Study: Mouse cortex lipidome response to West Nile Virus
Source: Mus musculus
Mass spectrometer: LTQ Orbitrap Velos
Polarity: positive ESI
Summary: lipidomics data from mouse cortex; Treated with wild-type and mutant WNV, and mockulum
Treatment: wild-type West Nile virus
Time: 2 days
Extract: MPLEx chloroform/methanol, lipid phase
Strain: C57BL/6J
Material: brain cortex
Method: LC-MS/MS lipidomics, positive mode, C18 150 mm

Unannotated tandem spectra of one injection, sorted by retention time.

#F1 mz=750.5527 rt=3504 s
[95.0851, 625] / [184.0729, 5820] / [185.0765, 807] / [186.0768, 551] / [361.2730, 1293] / [386.2751, 1323] / [387.2863, 926] / [390.2726, 474] /
[495.2455, 456] / [605.5219, 432] / [606.5573, 904] / [607.5564, 4040] / [608.5575, 5185] / [609.5634, 9999] / [707.4993, 723]

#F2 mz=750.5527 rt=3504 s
[361.3439, 472] / [364.3328, 997] / [365.3502, 629] / [390.2842, 1894] / [606.7407, 2486] / [607.6099, 4721] / [608.5895, 9296] / [609.5867, 9999] /
[610.2560, 482] / [707.6127, 1515] / [732.6997, 556]

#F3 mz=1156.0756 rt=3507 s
[390.3707, 542] / [499.5345, 469] / [503.3649, 793] / [505.4278, 1627] / [517.4078, 666] / [519.5862, 473] / [523.4222, 554] / [541.3884, 536] /
[579.1735, 425] / [588.6499, 2571] / [589.7170, 9999] / [590.6499, 3286] / [814.7062, 604] / [905.6462, 650] / [1138.2686, 1286]

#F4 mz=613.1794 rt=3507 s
[149.0446, 4179] / [221.0838, 4079] / [222.0843, 2531] / [223.0804, 2624] / [239.0942, 1876] / [282.0508, 1579] / [285.0088, 4174] / [286.0094, 3755] /
[287.0060, 3918] / [288.0063, 2259] / [299.0610, 1753] / [300.0616, 2193] / [301.0580, 2230] / [355.0691, 4238] / [356.0696, 8905] / [357.0666, 9999] /
[358.0671, 9799] / [403.9811, 1565]

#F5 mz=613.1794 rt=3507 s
[355.0887, 2252] / [356.0585, 3752] / [357.0612, 5346] / [358.0744, 5439] / [580.1271, 906] / [594.6409, 2328] / [595.6283, 9999] / [596.2717, 732]

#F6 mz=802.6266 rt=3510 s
[184.0929, 9999] / [412.2886, 1095] / [679.5754, 413] / [802.6255, 6557]

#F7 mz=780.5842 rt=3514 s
[262.2263, 424] / [390.3188, 2396] / [391.4173, 882] / [392.3232, 533] / [393.3116, 760] / [588.6873, 579] / [600.5988, 9999] / [601.2388, 572] /
[602.7081, 1051] / [618.6183, 7675] / [639.6638, 608] / [762.7727, 668]

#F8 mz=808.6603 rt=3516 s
[184.0729, 9999] / [185.0766, 981] / [186.0770, 648]

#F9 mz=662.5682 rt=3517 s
[551.5482, 2025] / [606.7505, 2198] / [607.5145, 9999]

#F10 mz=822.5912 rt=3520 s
[184.1422, 1996] / [554.3330, 538] / [556.3365, 438] / [681.7893, 9999] / [762.7660, 1424] / [763.7065, 435] / [804.2245, 747]

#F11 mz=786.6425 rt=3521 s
[183.9825, 5297] / [294.2418, 9999] / [295.0065, 584] / [296.3130, 1855] / [448.3633, 680] / [548.6307, 401] / [688.7063, 542] / [727.5753, 2153] /
[743.3528, 652] / [768.7388, 771]

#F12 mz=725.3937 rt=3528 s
[293.3035, 1010] / [361.3102, 3051] / [362.2799, 3193] / [364.3107, 7695] / [365.3328, 7367] / [373.3315, 990] / [393.3362, 989] / [409.3943, 1286] /
[483.5079, 2102] / [563.5707, 2832] / [584.5865, 1163] / [601.6309, 3178] / [623.6663, 1865] / [626.6725, 1522] / [627.6469, 9999] / [681.6155, 1409] /
[682.5598, 8183] / [707.7035, 3569]

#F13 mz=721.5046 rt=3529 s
[184.0532, 5771] / [184.9686, 562] / [579.6604, 1372] / [580.5970, 9999]

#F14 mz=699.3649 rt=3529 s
[305.1515, 969] / [306.3066, 604] / [311.3545, 506] / [323.3401, 4843] / [340.0020, 740] / [342.0813, 954] / [601.7787, 820] / [682.2291, 9999]

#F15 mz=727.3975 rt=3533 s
[414.2554, 1555] / [443.3530, 1386] / [484.5063, 3288] / [546.6393, 3075] / [547.5379, 2078] / [563.4039, 1556] / [564.5841, 3104] / [580.5892, 2661] /
[585.4996, 3128] / [591.6717, 935] / [602.6254, 3717] / [603.6390, 3495] / [622.8301, 1085] / [628.6548, 9999] / [629.6372, 3377] / [683.7585, 8776] /
[690.8483, 1115] / [708.7694, 2540]

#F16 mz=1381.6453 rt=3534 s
[614.4241, 2512] / [638.3228, 2719] / [754.5077, 2865] / [759.7689, 2782] / [770.0067, 4653] / [783.5037, 3883] / [862.4425, 4537] / [880.6960, 3650] /
[1015.9858, 7035] / [1024.6072, 5639] / [1097.8143, 3625] / [1103.7985, 2941] / [1177.8698, 9999] / [1206.2189, 3978] / [1239.7996, 4505] / [1252.6287, 3107] /
[1362.9680, 3636] / [1364.0652, 8557]

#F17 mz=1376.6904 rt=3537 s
[307.1709, 3514] / [535.5145, 6383] / [558.7650, 3295] / [653.4519, 3346] / [685.5154, 4730] / [737.6360, 9999] / [742.1191, 5406] / [748.5393, 8939] /
[751.3564, 5603] / [772.4449, 3644] / [777.6990, 7110] / [813.6234, 3692] / [848.4575, 4298] / [900.7255, 4933] / [1318.0023, 6472] / [1340.9301, 4273] /
[1358.1997, 7002] / [1359.2531, 6679]

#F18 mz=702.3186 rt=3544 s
[325.3105, 412] / [339.3405, 2147] / [364.2370, 9999] / [390.2623, 5777] / [392.4124, 696] / [684.5689, 3499]

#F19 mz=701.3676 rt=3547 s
[183.8678, 829] / [307.3410, 2143] / [323.3518, 1985] / [324.3877, 3752] / [325.3911, 6122] / [340.2553, 956] / [341.0379, 579] / [342.0272, 3056] /
[343.0986, 1345] / [389.3116, 710] / [434.4301, 636] / [603.9490, 764] / [638.8062, 815] / [640.7570, 601] / [657.8849, 773] / [682.5645, 4658] /
[683.5585, 9999] / [684.4720, 9413]

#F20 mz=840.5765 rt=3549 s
[184.0296, 9999] / [633.7225, 415] / [655.6034, 3688] / [742.6610, 614] / [753.7450, 478]

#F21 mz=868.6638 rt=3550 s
[183.9633, 9999] / [184.9489, 2341] / [186.0382, 646] / [683.5958, 835] / [809.5139, 415]

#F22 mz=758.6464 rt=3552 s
[171.1547, 276] / [180.2334, 219] / [184.0706, 1121] / [448.1233, 414] / [463.3629, 620] / [465.3604, 480] / [489.2938, 351] / [505.2948, 276] /
[561.8740, 280] / [596.7695, 1649] / [635.6755, 779] / [639.5997, 579] / [660.7039, 1036] / [661.9561, 888] / [675.4506, 482] / [699.2540, 2336] /
[740.5261, 562] / [758.6476, 9999]

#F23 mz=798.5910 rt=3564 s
[184.1016, 4155] / [505.2507, 459] / [558.5180, 585] / [616.7775, 970] / [617.8438, 1472] / [618.6835, 1279] / [635.7697, 1117] / [636.6428, 1143] /
[656.6029, 1101] / [657.6820, 9999] / [726.7349, 442] / [739.6281, 2932] / [755.6107, 5444] / [771.4056, 951] / [780.9694, 583]

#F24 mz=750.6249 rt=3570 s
[184.0303, 9999] / [185.0338, 1958] / [418.1047, 728] / [477.3979, 519] / [512.6907, 783] / [627.7211, 1387] / [652.6442, 495] / [691.8789, 438] /
[708.3087, 955]

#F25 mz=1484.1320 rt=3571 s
[389.3996, 1705] / [392.2609, 3291] / [563.5906, 486] / [639.8234, 678] / [704.7267, 1611] / [748.8705, 492] / [762.7662, 440] / [780.6975, 9999] /
[955.0580, 444] / [1030.9008, 404] / [1343.2147, 410]

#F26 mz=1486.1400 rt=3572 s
[389.2794, 1942] / [390.3343, 1701] / [392.2553, 4238] / [393.3176, 2326] / [564.6422, 593] / [639.7032, 913] / [640.7997, 1122] / [704.6942, 1675] /
[705.5916, 2290] / [706.7275, 726] / [780.5989, 5683] / [781.7335, 9999] / [782.6521, 5995] / [955.9702, 1955] / [957.0082, 1240] / [1031.1083, 548] /
[1032.0222, 879] / [1032.9908, 1816]

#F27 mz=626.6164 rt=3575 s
[143.0918, 509] / [262.2950, 513] / [270.0666, 484] / [279.3248, 438] / [339.2890, 1011] / [341.3829, 815] / [344.3795, 1100] / [364.3648, 439] /
[479.3940, 658] / [493.4758, 463] / [528.5145, 572] / [534.9192, 775] / [549.7049, 1186] / [565.3183, 444] / [581.6793, 1831] / [584.3495, 620] /
[608.6348, 9999] / [609.5418, 1109]

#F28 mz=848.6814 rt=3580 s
[183.9992, 9999] / [232.1300, 1369] / [312.1363, 1108] / [526.4236, 894] / [629.6252, 1931] / [639.8714, 1307] / [690.6538, 1151] / [707.8070, 945] /
[742.6577, 1497] / [789.6211, 1992] / [790.5314, 1043] / [805.5371, 467] / [830.8743, 1287] / [832.1454, 1901] / [832.9491, 1977]

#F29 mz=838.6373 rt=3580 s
[184.0902, 1428] / [653.7103, 1147] / [655.7256, 947] / [779.6150, 9999]

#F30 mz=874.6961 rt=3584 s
[184.0575, 1511] / [432.4418, 9999] / [435.1140, 4328] / [496.5220, 4054] / [530.9077, 4312] / [786.1844, 4163] / [856.3170, 7787]

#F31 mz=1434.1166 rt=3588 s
[313.3442, 420] / [364.4144, 441] / [367.4267, 716] / [392.3400, 3662] / [563.5629, 556] / [589.5198, 1355] / [686.7196, 423] / [704.6685, 5209] /
[730.5743, 9999] / [926.8558, 811] / [954.6942, 570] / [980.9468, 1255]

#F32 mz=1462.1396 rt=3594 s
[339.2936, 1326] / [340.2940, 839] / [364.3348, 702] / [367.3138, 540] / [392.2368, 3283] / [393.2656, 2236] / [589.5446, 981] / [590.5981, 1180] /
[591.6504, 1454] / [712.7234, 464] / [730.5988, 5712] / [731.5601, 9999] / [732.6592, 5029] / [953.9686, 1042] / [954.9031, 710] / [980.9147, 732] /
[981.9512, 2462] / [983.0101, 2724]

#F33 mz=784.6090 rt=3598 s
[146.9813, 1066] / [184.0728, 9999] / [185.0763, 1055] / [252.2683, 834] / [253.2711, 790] / [264.2679, 4177] / [265.2712, 4113] / [266.2746, 1068] /
[604.5904, 480] / [643.5932, 916]

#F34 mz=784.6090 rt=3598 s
[592.7194, 695] / [602.6686, 1099] / [603.6132, 3401] / [604.6631, 9999] / [606.6115, 1584] / [620.6670, 809] / [621.6257, 1465] / [622.6505, 5654] /
[643.7749, 1105]

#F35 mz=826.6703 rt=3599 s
[95.0854, 466] / [120.9658, 1363] / [164.0078, 1914] / [184.0729, 9999] / [185.0766, 970] / [335.3304, 601] / [487.2203, 1014] / [685.5262, 1527] /
[685.6226, 1886] / [783.5281, 1774]

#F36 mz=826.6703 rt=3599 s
[184.0696, 721] / [442.3693, 682] / [683.7709, 509] / [684.8258, 806] / [685.7087, 6664] / [703.6418, 1222] / [783.5596, 9999] / [808.6588, 663]

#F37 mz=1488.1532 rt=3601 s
[340.2617, 1006] / [390.2122, 4016] / [391.3926, 2176] / [392.3505, 1838] / [393.4705, 1402] / [591.4996, 1661] / [617.5409, 977] / [641.4358, 873] /
[730.6538, 5239] / [731.7147, 2169] / [732.6462, 2822] / [740.6232, 978] / [756.8926, 4404] / [757.7526, 9999] / [758.6309, 5278] / [782.7957, 1659] /
[979.8660, 1128] / [1009.2253, 977]

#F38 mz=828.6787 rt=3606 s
[184.0436, 1063] / [685.6447, 725] / [686.8146, 467] / [687.7605, 2391] / [769.5990, 677] / [785.7280, 1306] / [810.7158, 9999]

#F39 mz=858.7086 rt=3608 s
[111.0228, 528] / [179.9363, 490] / [184.0732, 608] / [207.9974, 3054] / [235.2593, 541] / [252.2674, 2478] / [264.2677, 9999] / [282.2780, 1162] /
[383.9591, 585] / [565.5509, 542] / [590.5811, 1319] / [602.5861, 4760] / [620.5934, 1662] / [651.5384, 566] / [673.5212, 649] / [752.5947, 537] /
[785.6277, 715] / [800.7592, 522]

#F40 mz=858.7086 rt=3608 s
[620.6438, 1315] / [673.5189, 468] / [782.6202, 9999] / [800.7649, 1504]

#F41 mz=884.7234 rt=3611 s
[106.8492, 579] / [252.2681, 1692] / [264.2678, 9999] / [282.2780, 1129] / [315.8037, 493] / [363.0721, 562] / [459.3906, 567] / [468.0714, 648] /
[472.8326, 499] / [482.6954, 464] / [547.6874, 540] / [586.7413, 503] / [616.6027, 1505] / [628.6010, 3969] / [646.6047, 981] / [667.1611, 462] /
[676.9316, 497] / [882.2816, 564]

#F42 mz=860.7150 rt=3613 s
[784.6206, 9999] / [802.7450, 1572]

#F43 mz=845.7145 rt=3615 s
[124.9996, 743] / [184.0730, 9999] / [185.0766, 2878] / [186.0774, 1888]

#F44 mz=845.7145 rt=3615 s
[184.0513, 9756] / [184.9959, 9999] / [186.1627, 1171] / [287.3429, 4139] / [294.1272, 1702] / [505.4571, 3327] / [507.3878, 2236] / [551.8309, 3623] /
[561.4997, 2653] / [587.6818, 3044] / [650.3817, 2050] / [765.0760, 5578] / [789.3518, 6006] / [800.5497, 1913] / [827.6888, 2804]

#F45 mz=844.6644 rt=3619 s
[183.9915, 9999] / [184.9352, 2467] / [186.0100, 732]

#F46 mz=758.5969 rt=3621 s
[184.0729, 9999] / [294.3145, 537] / [366.3075, 699] / [367.3192, 1687] / [368.3233, 2751] / [369.3261, 1941] / [391.2781, 547] / [617.5851, 1243]

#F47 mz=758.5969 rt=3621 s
[184.1219, 3781] / [364.2622, 687] / [366.3546, 415] / [390.2946, 1811] / [391.4330, 3032] / [392.2870, 2927] / [393.3163, 1402] / [444.4087, 611] /
[518.7371, 498] / [520.3358, 413] / [589.9017, 451] / [617.6179, 9999] / [618.2864, 654] / [740.6543, 1426] / [741.2670, 863]

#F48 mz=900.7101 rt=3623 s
[462.5230, 1062] / [482.5239, 1752] / [602.8230, 2473] / [614.0686, 1020] / [728.5693, 1902] / [759.6656, 3467] / [784.7948, 1346] / [785.7777, 1944] /
[788.5421, 1257] / [838.0271, 1085] / [840.4038, 3728] / [841.7797, 2133] / [843.2842, 1120] / [844.4342, 9704] / [845.5004, 9999] / [857.3466, 2974] /
[881.9534, 2273] / [882.8036, 6118]

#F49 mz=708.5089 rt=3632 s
[241.0959, 9999] / [371.3856, 4571] / [445.4335, 9620] / [569.5392, 6383] / [585.6592, 6516] / [610.7000, 5414] / [649.4740, 4283] / [663.5112, 1910] /
[676.4297, 8068] / [687.5461, 5691] / [689.4730, 2793]

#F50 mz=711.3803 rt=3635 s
[264.2719, 931] / [292.2601, 885] / [319.3426, 1409] / [337.2949, 9999] / [340.0352, 2251] / [441.3200, 667] / [442.2365, 524] / [530.5370, 1444] /
[590.7029, 2389] / [591.6606, 3969] / [612.5616, 2259] / [613.6315, 1316] / [637.4885, 461] / [665.4167, 1772] / [666.4744, 1842] / [692.7892, 2135] /
[694.3599, 6440]

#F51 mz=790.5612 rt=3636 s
[184.0578, 9999] / [185.1017, 1054] / [439.2764, 755] / [591.7062, 426] / [606.5920, 571] / [650.6583, 4387] / [748.7235, 1606] / [773.7987, 1103]

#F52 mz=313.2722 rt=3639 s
[71.0513, 598] / [85.0615, 739] / [95.0692, 2365] / [97.0720, 982] / [109.0962, 2158] / [111.1268, 825] / [123.0765, 1637] / [125.1527, 481] /
[137.0500, 1470] / [151.1493, 876] / [165.1623, 612] / [221.2462, 1047] / [239.2196, 8622] / [257.2108, 9999]

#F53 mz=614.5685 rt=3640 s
[250.2520, 2785] / [262.2523, 9999] / [264.2681, 1913] / [280.2625, 1608] / [614.5632, 8290]

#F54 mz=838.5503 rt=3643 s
[653.6752, 1080] / [655.6892, 1662] / [779.6329, 9999]

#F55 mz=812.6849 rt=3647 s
[120.9658, 1393] / [146.9814, 878] / [184.0729, 9999] / [185.0763, 1064] / [207.9975, 6738] / [605.5476, 1940] / [627.5301, 753] / [629.5410, 549]

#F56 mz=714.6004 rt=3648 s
[240.1105, 223] / [295.2993, 463] / [333.2932, 229] / [374.2728, 276] / [404.1994, 340] / [427.9752, 500] / [431.4476, 314] / [432.4153, 233] /
[472.3285, 200] / [549.7748, 420] / [616.5751, 275] / [653.7487, 238] / [658.2726, 198] / [668.5585, 985] / [672.5499, 310] / [696.7284, 810] /
[698.0527, 390] / [714.5939, 9999]

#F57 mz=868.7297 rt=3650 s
[183.9805, 891] / [630.6050, 1366] / [648.6828, 1113] / [792.6960, 9999] / [810.6617, 6782]

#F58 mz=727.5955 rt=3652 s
[313.3435, 1923] / [364.2392, 2238] / [365.2511, 1303] / [366.3926, 1583] / [454.2909, 2182] / [467.4888, 2417] / [547.4012, 1829] / [551.5465, 1665] /
[566.1423, 1653] / [580.6460, 1325] / [586.6299, 9999] / [629.8107, 1494] / [664.8304, 2206] / [669.5889, 2539] / [684.7325, 4494] / [691.6851, 2456] /
[709.6876, 8095] / [710.3501, 1434]

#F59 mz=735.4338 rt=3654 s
[184.0159, 6254] / [184.9945, 1477] / [321.9731, 2739] / [323.0605, 771] / [361.4424, 1254] / [379.3675, 3820] / [380.3784, 9999] / [717.9952, 804] /
[719.3254, 5673]

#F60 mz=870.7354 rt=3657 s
[124.9995, 707] / [184.0728, 9999] / [185.0766, 2010] / [186.0774, 973] / [264.2679, 3281] / [265.2713, 3056] / [266.2742, 543] / [283.2819, 400]

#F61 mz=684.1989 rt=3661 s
[149.0446, 3000] / [167.0550, 819] / [221.0838, 3601] / [223.0630, 589] / [225.0424, 3059] / [239.0943, 1852] / [281.0505, 1124] / [285.0089, 2232] /
[299.0611, 1728] / [341.0169, 5571] / [355.0692, 5859] / [359.0277, 9999] / [400.9839, 1041] / [418.9944, 701] / [429.0878, 3520] / [475.0020, 568]

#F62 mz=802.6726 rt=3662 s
[106.8489, 546] / [120.9655, 633] / [164.0085, 1227] / [184.0728, 9999] / [196.8936, 517] / [272.9843, 453] / [284.2889, 545] / [311.8572, 443] /
[344.1704, 500] / [401.2407, 529] / [513.9457, 457] / [612.5750, 759] / [622.6274, 593] / [630.5953, 609] / [631.6153, 532] / [694.5692, 506] /
[759.5287, 1286] / [792.9818, 465]

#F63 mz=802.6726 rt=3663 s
[442.5029, 605] / [640.7761, 9999] / [661.8002, 4841] / [742.5533, 834] / [743.6210, 588] / [759.5465, 1606] / [785.0703, 1719]

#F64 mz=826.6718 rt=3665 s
[184.0729, 6093] / [826.6630, 9999]

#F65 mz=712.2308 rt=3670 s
[292.2733, 2123] / [294.3320, 9999] / [367.4540, 2817] / [429.2393, 3278] / [430.1514, 2658] / [439.3931, 2570] / [453.4945, 2406] / [454.5144, 1706] /
[456.4817, 1765] / [577.5540, 1872] / [649.5066, 3267] / [652.5225, 2052] / [667.4904, 4419] / [668.5245, 2257] / [669.8024, 2449] / [677.7134, 2768] /
[695.7207, 7002] / [696.7402, 2351]

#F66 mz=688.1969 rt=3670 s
[149.0445, 7929] / [151.0410, 2849] / [167.0551, 2346] / [221.0834, 3652] / [223.0802, 3108] / [225.0421, 3911] / [227.0388, 3396] / [285.0084, 2634] /
[287.0060, 3735] / [343.0144, 4997] / [344.0160, 2053] / [345.0146, 2065] / [357.0667, 3071] / [359.0288, 3608] / [360.0283, 3654] / [361.0248, 9999] /
[362.0245, 4665] / [363.0218, 3862]

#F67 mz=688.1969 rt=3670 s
[179.1253, 1413] / [221.1276, 2803] / [247.2894, 1591] / [251.2584, 3776] / [265.2515, 2430] / [283.1193, 733] / [343.2140, 4501] / [357.1975, 1108] /
[365.9941, 3811] / [391.2583, 5415] / [406.8087, 2939] / [430.2076, 1585] / [431.1126, 6376] / [433.2333, 2428] / [546.5896, 1945] / [612.6439, 2115] /
[670.6940, 2336] / [679.4937, 9999]

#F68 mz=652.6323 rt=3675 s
[155.0471, 1403] / [169.0848, 1728] / [173.1096, 1224] / [181.1064, 1444] / [183.1571, 2082] / [229.0081, 1110] / [237.1862, 1573] / [239.1628, 1108] /
[341.3629, 7193] / [342.2715, 9999] / [367.3190, 1750] / [368.3263, 1256] / [571.6907, 1843] / [579.6780, 1277] / [589.5311, 1268] / [594.6160, 3402] /
[634.7770, 7548] / [635.7931, 1145]

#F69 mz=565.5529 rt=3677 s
[169.0886, 1917] / [197.2195, 910] / [200.1593, 603] / [225.2105, 1155] / [231.1371, 473] / [263.2624, 585] / [281.2672, 9999] / [299.2851, 2536] /
[309.3111, 6307] / [310.3284, 1034] / [327.3936, 1369] / [328.2740, 897] / [339.8259, 1151] / [428.3323, 473] / [451.5069, 728] / [509.2968, 1130] /
[547.7552, 2400] / [548.6028, 920]

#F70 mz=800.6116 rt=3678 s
[294.9435, 2786] / [336.3676, 1879] / [490.4084, 2804] / [547.3276, 1993] / [548.4829, 6355] / [605.0101, 3043] / [617.7273, 7906] / [618.7852, 8772] /
[619.8345, 6504] / [620.8431, 5203] / [636.7626, 5787] / [637.8899, 5692] / [638.7880, 9999] / [659.6646, 7748] / [702.6858, 3905] / [759.3381, 2800] /
[764.6464, 1764] / [787.3685, 2059]

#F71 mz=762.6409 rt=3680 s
[184.0031, 9999] / [184.9812, 671] / [577.5637, 1588] / [583.6095, 871]

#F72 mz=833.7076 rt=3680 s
[183.9915, 9999] / [185.0449, 1681] / [649.6607, 726] / [747.6252, 1007] / [816.7402, 784]

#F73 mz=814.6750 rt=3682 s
[184.1864, 1916] / [304.2579, 988] / [367.2283, 886] / [577.5358, 1314] / [620.3340, 1613] / [629.5303, 800] / [635.6715, 2753] / [642.6606, 650] /
[673.6649, 8356] / [691.5972, 3481] / [716.6910, 9035] / [717.3597, 831] / [734.5116, 1881] / [768.8583, 1103] / [771.5372, 9999] / [772.7126, 2375] /
[796.9565, 3036]

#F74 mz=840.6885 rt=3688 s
[96.0850, 524] / [100.9847, 501] / [147.0473, 556] / [184.0727, 9999] / [207.9974, 1732] / [314.1378, 518] / [510.6862, 537] / [617.5828, 594] /
[654.5153, 675] / [655.5648, 4902] / [689.1615, 617] / [756.8298, 503] / [824.4642, 589]
